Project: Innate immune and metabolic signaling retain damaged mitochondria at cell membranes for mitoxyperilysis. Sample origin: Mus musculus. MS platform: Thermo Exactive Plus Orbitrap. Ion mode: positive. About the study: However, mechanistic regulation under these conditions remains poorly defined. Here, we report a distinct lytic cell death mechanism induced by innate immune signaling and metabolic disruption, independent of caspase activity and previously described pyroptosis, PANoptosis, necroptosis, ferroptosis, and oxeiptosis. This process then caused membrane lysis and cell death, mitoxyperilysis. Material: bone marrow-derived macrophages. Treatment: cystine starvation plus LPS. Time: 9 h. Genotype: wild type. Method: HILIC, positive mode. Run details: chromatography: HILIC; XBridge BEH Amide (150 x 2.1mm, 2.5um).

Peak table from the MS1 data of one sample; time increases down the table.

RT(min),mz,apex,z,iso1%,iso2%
4.42,402.500,2.5e5,-,-,-
4.42,200.164,1.9e5,-,-,-
4.46,158.096,2.0e6,-,-,-
4.46,173.117,1.2e6,-,-,-
4.46,236.185,1.1e6,-,-,-
4.46,120.056,9.6e5,-,-,-
4.46,150.102,9.3e5,-,-,-
4.46,133.086,7.1e5,-,-,-
4.46,213.109,7.0e5,-,-,-
4.46,85.065,3.7e5,-,-,-
4.46,285.169,3.5e5,-,-,-
4.46,75.044,3.3e5,-,-,-
4.46,124.072,2.3e5,-,-,-
4.49,107.060,2.4e6,-,-,-
4.49,298.200,5.6e5,-,-,-
4.49,108.068,2.8e5,-,-,-
4.53,133.065,1.0e6,-,-,-
4.53,159.101,4.8e5,-,-,-
4.53,183.101,4.7e5,-,-,-
4.53,484.435,3.1e5,-,-,-
4.57,433.780,2.0e6,2,63,-
4.57,252.180,2.0e6,-,-,-
4.57,98.047,1.9e6,-,-,-
4.57,434.031,1.9e6,2,34,-
4.57,347.225,1.8e6,-,-,-
4.57,578.038,1.8e6,3,106,-
4.57,124.076,1.7e6,-,-,-
4.57,347.426,1.7e6,-,-,-
4.57,280.211,1.5e6,-,-,-
4.57,301.211,1.4e6,-,-,-
4.57,99.079,1.1e6,-,-,-
4.57,138.066,1.1e6,-,-,-
4.57,347.626,9.9e5,-,-,-
4.57,504.826,8.9e5,-,-,-
4.57,140.107,8.8e5,-,-,-
4.57,866.551,8.1e5,2,83,-
4.57,404.062,8.0e5,-,-,-
4.57,141.091,6.4e5,-,-,-
4.57,156.077,6.4e5,-,-,-
4.57,504.575,6.4e5,2,76,-
4.57,96.055,6.2e5,-,-,-
4.57,404.262,5.7e5,-,-,-
4.57,336.886,5.7e5,-,-,-
4.57,96.068,5.6e5,-,-,-
4.57,403.861,5.5e5,-,-,-
4.57,182.154,4.9e5,-,-,-
4.57,672.430,4.6e5,3,131,-
4.57,162.090,4.2e5,-,-,-
4.57,119.081,4.2e5,-,-,-
4.57,289.690,3.7e5,-,-,-
4.57,347.827,3.6e5,-,-,-
4.57,186.149,3.0e5,-,-,-
4.57,460.497,3.0e5,-,-,-
4.57,169.133,2.8e5,-,-,-
4.57,141.085,2.7e5,-,-,-
4.57,505.327,2.7e5,-,-,-
4.57,130.122,2.7e5,-,-,-
4.57,165.127,2.6e5,-,-,-
4.57,469.791,2.3e5,-,-,-
4.57,308.206,2.2e5,-,-,-
4.57,460.697,2.1e5,-,-,-
4.57,626.385,2.1e5,-,-,-
4.57,148.087,2.0e5,-,-,-
4.57,117.066,2.0e5,-,-,-
4.57,109.076,1.9e5,-,-,-
4.61,474.268,2.3e6,1,21,-
4.61,724.963,1.9e6,2,91,-
4.61,68.049,1.5e6,-,-,-
4.61,290.590,1.3e6,-,-,-
4.61,583.376,1.3e6,-,-,-
4.61,384.294,1.2e6,-,-,-
4.61,124.050,8.5e5,-,-,-
4.61,363.738,5.7e5,-,-,-
4.61,367.268,5.7e5,-,-,-
4.61,531.660,5.4e5,3,93,-
4.61,79.029,5.3e5,-,-,-
4.61,290.991,3.3e5,-,-,-
4.61,69.045,3.2e5,-,-,-
4.61,123.043,3.2e5,-,-,-
4.61,398.996,2.8e5,-,-,-
4.61,338.969,2.2e5,-,-,-
4.65,112.050,2.5e6,-,-,-
4.65,389.253,1.5e6,-,-,-
4.65,330.226,1.1e6,-,-,-
4.65,292.191,9.2e5,-,-,-
4.65,397.200,8.7e5,-,-,-
4.65,383.184,8.2e5,-,-,-
4.65,400.211,6.6e5,-,-,-
4.65,95.024,6.3e5,-,-,-
4.65,247.153,5.7e5,-,-,-
4.65,292.442,5.0e5,-,-,-
4.65,82.033,2.7e5,-,-,-
4.65,91.054,2.3e5,-,-,-
4.69,488.300,2.4e6,1,30,-
4.69,354.284,2.0e6,-,-,-
4.69,473.264,1.4e6,-,-,-
4.69,331.208,8.5e5,-,-,-
4.69,295.117,8.4e5,-,-,-
4.69,72.044,6.7e5,-,-,-
4.69,252.165,6.6e5,-,-,-
